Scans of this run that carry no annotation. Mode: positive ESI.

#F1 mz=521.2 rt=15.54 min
270.2[12%]  363.1[8%]  449.4[41%]  459.0[10%]  466.9[27%]  503.1[100%]  504.0[7%]  521.4[11%]

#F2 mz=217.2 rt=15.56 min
72.9[10%]  123.3[11%]  127.0[48%]  145.0[19%]  170.9[30%]  172.1[22%]  173.3[13%]  175.2[23%]  175.9[60%]  189.1[25%]  196.1[60%]  199.1[82%]  200.1[18%]  204.9[21%]  205.6[12%]  207.5[53%]  208.0[23%]  217.1[100%]

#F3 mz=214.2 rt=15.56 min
106.9[12%]  130.0[19%]  132.9[10%]  157.8[43%]  164.1[9%]  166.6[15%]  168.0[23%]  169.2[13%]  172.0[9%]  172.9[99%]  184.1[14%]  193.0[34%]  193.6[10%]  196.0[100%]  197.3[11%]  201.8[9%]  205.0[22%]  214.1[68%]

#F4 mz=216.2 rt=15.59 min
79.0[4%]  132.4[5%]  134.0[12%]  156.6[4%]  157.3[9%]  169.6[10%]  170.2[13%]  171.0[22%]  173.9[10%]  175.0[43%]  184.0[14%]  187.9[11%]  194.3[7%]  197.9[100%]  198.4[17%]  199.2[5%]  204.5[4%]  216.1[70%]

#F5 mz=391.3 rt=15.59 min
148.9[65%]  150.2[11%]  151.0[23%]  168.0[15%]  216.0[9%]  226.9[12%]  256.9[11%]  263.1[8%]  280.0[19%]  280.7[15%]  291.6[10%]  330.1[12%]  333.2[11%]  347.3[11%]  357.2[8%]  358.1[11%]  375.1[100%]  376.2[12%]

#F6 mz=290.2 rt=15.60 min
136.1[11%]  156.2[11%]  213.0[15%]  213.9[11%]  232.2[50%]  235.2[16%]  242.4[13%]  245.1[58%]  247.8[10%]  248.9[100%]  255.2[22%]  261.0[10%]  272.0[68%]  273.2[37%]  275.1[9%]  278.1[44%]  281.1[51%]  290.0[19%]

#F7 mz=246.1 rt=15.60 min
81.1[3%]  169.2[3%]  170.0[9%]  187.0[36%]  188.0[100%]  204.1[7%]  204.8[14%]  225.7[8%]  228.2[19%]  246.0[5%]

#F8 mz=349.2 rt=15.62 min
149.1[5%]  156.0[6%]  177.3[5%]  187.0[6%]  219.1[6%]  233.0[4%]  235.1[11%]  239.2[4%]  267.0[5%]  285.3[7%]  289.0[7%]  295.3[8%]  303.4[6%]  313.1[17%]  313.9[6%]  330.5[6%]  331.2[100%]  349.4[6%]

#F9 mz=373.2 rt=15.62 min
197.2[3%]  255.0[6%]  260.3[4%]  290.4[4%]  296.0[3%]  297.1[4%]  310.1[4%]  312.6[3%]  313.3[42%]  314.3[6%]  327.2[7%]  328.4[5%]  337.5[3%]  340.9[5%]  355.1[10%]  364.3[5%]  366.5[5%]  373.1[100%]

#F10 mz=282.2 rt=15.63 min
134.0[50%]  135.0[2%]  157.0[2%]  185.1[3%]  189.0[8%]  200.2[2%]  205.9[5%]  210.2[10%]  211.0[21%]  237.1[9%]  241.0[12%]  247.1[6%]  254.2[6%]  258.6[2%]  261.5[8%]  264.3[10%]  265.2[6%]  282.3[100%]

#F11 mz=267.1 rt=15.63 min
108.9[9%]  113.2[7%]  123.1[10%]  151.0[5%]  167.2[8%]  185.2[5%]  200.8[4%]  205.2[7%]  215.3[6%]  217.1[5%]  220.7[7%]  225.7[12%]  231.2[8%]  238.2[4%]  246.9[7%]  249.0[100%]  251.1[6%]  267.3[7%]

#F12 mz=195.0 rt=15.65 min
57.8[6%]  88.9[4%]  133.0[3%]  135.0[16%]  138.0[5%]  153.0[6%]  153.8[100%]  163.0[65%]  174.1[3%]  177.0[10%]

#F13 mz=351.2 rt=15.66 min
101.0[29%]  159.1[6%]  175.0[9%]  216.4[7%]  217.2[9%]  223.0[8%]  225.3[5%]  232.9[8%]  269.2[7%]  275.2[6%]  277.3[19%]  297.3[9%]  305.1[4%]  309.7[6%]  315.4[18%]  319.4[8%]  333.1[100%]  333.7[20%]

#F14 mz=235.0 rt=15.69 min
125.8[3%]  163.1[3%]  173.0[11%]  176.1[6%]  177.0[7%]  179.0[100%]  189.0[3%]  189.9[3%]  193.1[13%]  193.9[49%]  203.1[4%]  207.0[8%]  212.0[3%]  217.1[20%]  218.0[3%]  235.2[16%]

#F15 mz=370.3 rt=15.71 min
259.0[5%]  299.2[51%]  307.0[6%]  316.2[4%]  317.1[100%]  352.3[10%]  352.9[11%]  355.8[4%]

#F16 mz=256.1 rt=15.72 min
130.2[6%]  179.0[100%]  194.1[7%]  215.0[14%]  235.8[8%]  237.4[5%]  238.1[24%]  238.9[10%]  244.2[4%]  256.1[7%]

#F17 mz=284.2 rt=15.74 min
95.1[8%]  106.0[5%]  106.8[5%]  163.2[8%]  171.1[5%]  179.0[14%]  195.6[5%]  197.1[12%]  200.2[6%]  225.2[7%]  227.4[6%]  239.0[14%]  240.1[8%]  241.2[6%]  247.1[5%]  256.9[10%]  266.1[23%]  284.3[100%]

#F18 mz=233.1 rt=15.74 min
154.9[22%]  190.9[5%]  201.0[100%]  215.1[3%]  219.1[6%]  233.0[41%]

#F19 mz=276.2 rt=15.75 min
133.1[3%]  149.1[3%]  161.0[4%]  212.1[6%]  217.1[5%]  218.0[4%]  233.1[11%]  234.0[5%]  235.0[100%]  240.0[4%]  246.3[7%]  258.3[4%]  259.1[28%]  261.1[5%]  275.9[11%]

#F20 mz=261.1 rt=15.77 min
121.0[8%]  131.2[4%]  147.0[4%]  173.1[7%]  176.8[3%]  179.0[77%]  201.0[100%]  205.0[5%]  219.0[28%]  229.3[5%]  233.2[6%]  243.0[13%]  261.3[4%]

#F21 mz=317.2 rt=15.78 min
146.9[5%]  149.0[5%]  173.1[6%]  187.1[19%]  197.2[4%]  199.1[8%]  203.1[8%]  205.1[11%]  221.3[4%]  257.1[12%]  263.4[7%]  271.1[7%]  275.9[10%]  281.3[20%]  299.1[100%]  301.2[4%]  307.7[7%]  317.2[24%]

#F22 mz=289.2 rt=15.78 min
107.1[7%]  119.0[9%]  124.9[11%]  127.1[6%]  144.9[16%]  173.0[9%]  207.0[22%]  227.2[11%]  231.0[100%]  233.1[15%]  242.8[14%]  244.9[7%]  247.2[15%]  247.9[59%]  261.2[9%]  262.4[5%]  271.1[62%]  271.9[12%]

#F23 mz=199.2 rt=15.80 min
81.9[5%]  82.9[4%]  83.9[4%]  94.0[3%]  97.0[8%]  98.0[6%]  100.0[4%]  107.0[4%]  108.1[4%]  111.1[4%]  111.9[3%]  121.9[5%]  136.1[3%]  157.1[4%]  157.9[100%]  178.2[4%]  181.2[18%]  199.1[75%]

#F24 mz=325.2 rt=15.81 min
213.0[6%]  268.2[19%]  269.2[100%]  307.2[14%]  325.4[6%]

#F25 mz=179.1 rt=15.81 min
83.0[14%]  89.0[6%]  90.9[4%]  107.0[16%]  118.9[41%]  121.0[100%]  123.0[3%]  133.1[42%]  136.9[59%]  137.9[8%]  150.9[20%]  158.3[7%]  161.1[44%]  164.1[9%]  170.3[6%]  179.1[25%]

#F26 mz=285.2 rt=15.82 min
119.1[3%]  183.0[5%]  224.9[7%]  226.2[3%]  239.1[8%]  240.2[6%]  243.2[7%]  249.1[9%]  257.4[6%]  263.2[4%]  266.3[3%]  267.0[100%]  285.2[15%]

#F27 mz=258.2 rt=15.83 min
171.2[11%]  196.2[9%]  200.3[12%]  208.2[7%]  212.0[16%]  213.0[78%]  213.9[11%]  215.8[10%]  217.0[100%]  221.2[17%]  223.1[9%]  229.3[12%]  230.2[17%]  237.3[21%]  240.0[57%]  241.2[48%]  243.1[26%]  258.2[70%]

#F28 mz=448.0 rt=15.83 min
173.0[9%]  198.7[12%]  254.9[7%]  275.4[17%]  284.3[23%]  289.1[13%]  367.9[11%]  387.5[15%]  390.9[7%]  394.3[16%]  398.1[13%]  404.0[10%]  409.2[21%]  411.3[12%]  429.1[100%]  430.5[15%]  431.1[15%]  438.2[13%]

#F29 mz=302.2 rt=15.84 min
149.9[4%]  199.1[4%]  238.8[4%]  240.2[85%]  241.1[34%]  241.7[6%]  256.3[3%]  257.2[8%]  259.2[4%]  260.6[9%]  261.2[5%]  265.9[7%]  274.0[7%]  284.1[13%]  285.0[100%]  293.5[5%]  302.2[8%]

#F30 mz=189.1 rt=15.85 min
128.9[5%]  133.0[4%]  143.1[4%]  145.0[17%]  147.0[49%]  147.8[9%]  156.0[6%]  157.0[39%]  159.0[17%]  168.1[4%]  171.1[100%]  174.1[6%]  189.1[12%]

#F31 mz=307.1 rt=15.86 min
109.2[3%]  161.1[6%]  166.8[4%]  213.2[3%]  216.7[4%]  226.2[3%]  229.1[8%]  231.2[3%]  232.8[5%]  247.1[32%]  248.5[11%]  251.2[5%]  257.1[5%]  262.1[4%]  265.6[9%]  271.2[10%]  289.0[100%]  289.9[41%]

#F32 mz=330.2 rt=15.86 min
180.2[5%]  249.1[19%]  266.9[100%]  284.2[5%]  284.8[65%]  285.4[3%]  295.2[8%]  330.4[4%]

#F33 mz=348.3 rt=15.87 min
155.2[23%]  173.1[34%]  185.2[15%]  210.2[15%]  213.0[36%]  227.0[15%]  232.1[16%]  248.2[13%]  277.4[20%]  286.4[14%]  291.0[35%]  295.2[20%]  305.1[16%]  307.1[41%]  329.2[14%]  330.3[100%]  331.1[17%]  348.0[19%]

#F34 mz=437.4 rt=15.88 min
249.3[4%]  267.2[4%]  279.1[4%]  289.1[4%]  323.1[4%]  333.2[4%]  377.2[5%]  390.0[4%]  390.8[10%]  391.8[100%]  392.3[32%]  393.0[3%]  396.0[18%]  401.3[4%]  402.2[4%]  416.3[6%]  419.2[22%]  424.5[3%]

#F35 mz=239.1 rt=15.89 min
96.9[100%]  125.0[12%]  133.1[5%]  147.2[5%]  163.2[7%]  171.2[4%]  189.1[8%]  197.1[10%]  198.2[5%]  203.1[8%]  207.1[3%]  221.1[24%]  239.1[4%]

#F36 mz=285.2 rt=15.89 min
134.4[15%]  173.2[12%]  184.0[4%]  223.2[5%]  226.1[11%]  239.9[4%]  241.1[15%]  242.2[11%]  244.8[9%]  245.4[15%]  257.0[8%]  258.0[7%]  265.7[9%]  268.0[100%]  268.8[17%]  269.3[18%]  277.1[8%]  285.4[38%]

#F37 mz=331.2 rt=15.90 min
150.9[20%]  185.2[5%]  186.9[8%]  217.1[14%]  225.0[5%]  250.4[6%]  253.4[6%]  267.9[34%]  271.1[100%]  273.2[5%]  277.3[6%]  285.2[16%]  285.9[10%]  289.9[6%]  295.1[47%]  296.4[7%]  313.2[86%]  331.2[26%]

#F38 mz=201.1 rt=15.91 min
95.1[3%]  113.8[7%]  129.0[5%]  158.9[7%]  159.9[26%]  165.1[3%]  169.2[6%]  183.0[100%]  189.2[4%]  201.1[18%]

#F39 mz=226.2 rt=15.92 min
109.7[4%]  130.0[3%]  135.2[3%]  144.0[5%]  153.3[5%]  163.1[9%]  170.2[20%]  181.1[8%]  184.1[5%]  184.9[20%]  198.1[6%]  208.1[100%]  209.2[5%]  213.5[3%]  226.1[57%]

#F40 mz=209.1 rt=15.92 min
127.0[45%]  129.1[5%]  132.9[4%]  137.2[4%]  147.7[6%]  149.1[8%]  151.1[9%]  153.0[5%]  163.2[9%]  167.1[13%]  168.1[15%]  173.1[4%]  177.1[4%]  179.0[5%]  181.3[6%]  185.9[4%]  191.1[100%]  209.2[59%]

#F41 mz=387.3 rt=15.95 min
241.1[4%]  259.2[3%]  277.2[34%]  295.2[19%]  297.1[8%]  301.4[5%]  351.3[35%]  369.2[100%]

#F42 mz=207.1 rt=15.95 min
105.0[7%]  123.1[15%]  125.2[10%]  130.9[13%]  133.0[15%]  145.1[24%]  147.0[100%]  156.1[6%]  159.1[7%]  161.0[16%]  163.0[13%]  165.1[7%]  165.9[10%]  171.1[17%]  174.0[14%]  185.9[9%]  189.1[92%]  207.2[9%]

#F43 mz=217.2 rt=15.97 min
83.0[8%]  126.9[22%]  129.2[8%]  145.1[10%]  156.9[9%]  159.1[17%]  161.2[15%]  170.8[24%]  173.2[9%]  174.1[9%]  175.1[16%]  176.0[54%]  189.2[48%]  196.7[14%]  199.1[100%]  200.1[12%]  202.1[23%]  217.1[39%]

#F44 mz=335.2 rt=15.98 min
149.0[17%]  185.3[10%]  200.6[4%]  255.7[5%]  275.1[5%]  281.4[19%]  288.9[14%]  299.2[31%]  303.3[11%]  304.1[4%]  317.2[100%]  318.3[3%]  319.2[13%]  323.6[10%]

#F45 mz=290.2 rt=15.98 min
100.0[3%]  167.0[4%]  196.0[5%]  212.9[100%]  245.1[53%]  248.1[3%]  248.9[8%]  260.3[6%]  272.2[37%]  273.0[15%]  290.4[4%]

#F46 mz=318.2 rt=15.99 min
130.0[4%]  171.9[6%]  213.2[6%]  223.3[7%]  226.2[5%]  252.4[5%]  259.5[7%]  262.5[8%]  264.5[14%]  272.1[11%]  273.1[6%]  274.2[9%]  274.9[9%]  282.0[16%]  299.4[6%]  300.1[100%]  301.0[6%]  318.5[22%]

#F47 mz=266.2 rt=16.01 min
91.0[17%]  114.1[28%]  120.9[63%]  179.3[25%]  183.3[33%]  184.1[33%]  192.9[20%]  216.3[17%]  223.0[22%]  225.0[50%]  243.1[36%]  245.4[38%]  246.9[43%]  247.7[44%]  248.3[66%]  249.1[47%]  252.1[26%]  266.2[100%]

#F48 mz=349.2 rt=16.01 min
159.2[5%]  170.8[6%]  189.2[4%]  215.2[4%]  239.0[4%]  245.0[6%]  253.1[4%]  259.1[6%]  271.2[4%]  285.3[5%]  294.8[9%]  305.3[5%]  308.1[12%]  313.2[36%]  319.2[4%]  331.1[100%]  331.8[7%]  349.1[6%]

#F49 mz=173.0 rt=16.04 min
130.1[16%]  131.9[100%]  150.1[3%]  155.1[6%]  156.0[5%]  173.0[14%]

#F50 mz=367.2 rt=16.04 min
247.6[28%]  253.3[13%]  267.2[12%]  277.3[11%]  284.6[10%]  285.5[32%]  286.1[11%]  295.2[12%]  307.4[11%]  309.0[18%]  313.0[14%]  322.0[21%]  328.8[10%]  331.2[61%]  335.1[21%]  343.9[13%]  346.4[14%]  349.1[100%]

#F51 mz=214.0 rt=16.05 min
95.0[5%]  133.1[4%]  137.2[5%]  158.3[6%]  161.1[22%]  167.9[5%]  171.0[6%]  173.0[32%]  179.1[73%]  181.1[3%]  184.1[7%]  186.3[10%]  195.1[11%]  196.1[26%]  197.0[100%]  201.9[4%]  205.0[4%]  214.1[22%]

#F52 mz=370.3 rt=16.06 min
191.2[4%]  201.1[7%]  227.0[5%]  237.2[16%]  248.2[7%]  259.3[8%]  263.2[6%]  277.1[4%]  299.1[68%]  316.5[10%]  317.1[100%]  325.3[8%]  328.1[10%]  328.8[6%]  334.5[4%]  335.1[40%]  352.1[14%]  353.0[17%]

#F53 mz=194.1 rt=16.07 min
57.9[5%]  99.8[7%]  134.9[30%]  138.0[4%]  151.9[6%]  152.8[100%]  156.1[8%]  165.9[4%]  176.1[7%]  194.0[16%]

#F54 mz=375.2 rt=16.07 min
175.3[5%]  191.1[5%]  259.1[14%]  280.7[5%]  294.7[8%]  305.3[6%]  314.4[8%]  315.0[7%]  326.6[6%]  328.2[7%]  328.9[9%]  337.1[8%]  339.2[24%]  356.3[18%]  357.2[100%]  358.0[13%]  359.3[16%]  375.2[11%]

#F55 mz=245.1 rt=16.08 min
114.9[3%]  169.1[8%]  186.5[4%]  187.1[100%]  199.1[5%]  200.2[3%]  213.1[7%]  226.1[8%]  227.1[84%]  245.1[21%]

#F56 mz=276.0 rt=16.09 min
133.1[4%]  146.0[5%]  157.2[5%]  189.1[4%]  207.1[4%]  212.2[11%]  215.2[5%]  230.7[4%]  234.1[4%]  234.9[100%]  239.3[5%]  252.7[7%]  253.3[4%]  257.0[14%]  258.2[5%]  259.2[6%]  274.0[5%]  276.2[8%]

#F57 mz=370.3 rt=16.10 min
110.9[21%]  129.0[49%]  147.0[44%]  238.1[13%]  240.9[68%]  259.0[100%]  259.5[18%]  260.3[11%]  281.3[14%]  299.5[29%]  300.2[26%]  313.3[29%]  318.1[77%]  325.2[24%]  329.7[18%]  336.0[81%]  353.1[34%]  355.1[20%]

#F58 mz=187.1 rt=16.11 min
87.9[30%]  96.9[15%]  109.0[55%]  111.0[8%]  114.8[39%]  125.0[42%]  127.0[69%]  129.0[9%]  143.0[10%]  145.9[99%]  155.0[54%]  164.0[11%]  166.0[13%]  166.7[8%]  169.0[100%]  175.3[9%]  181.2[7%]  187.1[21%]

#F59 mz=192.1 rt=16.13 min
71.9[30%]  107.0[3%]  119.1[21%]  149.1[3%]  149.9[34%]  150.9[68%]  156.0[100%]  164.1[5%]  168.0[5%]  168.9[4%]  171.3[14%]  174.0[15%]  175.0[6%]  179.8[3%]  192.2[39%]

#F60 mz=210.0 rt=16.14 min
127.1[100%]  128.0[13%]  150.1[12%]  150.9[21%]  166.3[11%]  167.3[11%]  168.0[11%]  169.0[35%]  173.1[20%]  173.7[15%]  175.2[14%]  182.2[15%]  189.0[25%]  191.3[14%]  192.2[23%]  193.1[18%]  194.1[40%]  210.2[82%]

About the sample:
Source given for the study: sea water
Mass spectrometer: TSQ Vantage (Thermo Scientific)
Method: reverse phase LC, TSQ Vantage SRM, ESI
Setting: coastal bay, surface water
Material: surface seawater
Study: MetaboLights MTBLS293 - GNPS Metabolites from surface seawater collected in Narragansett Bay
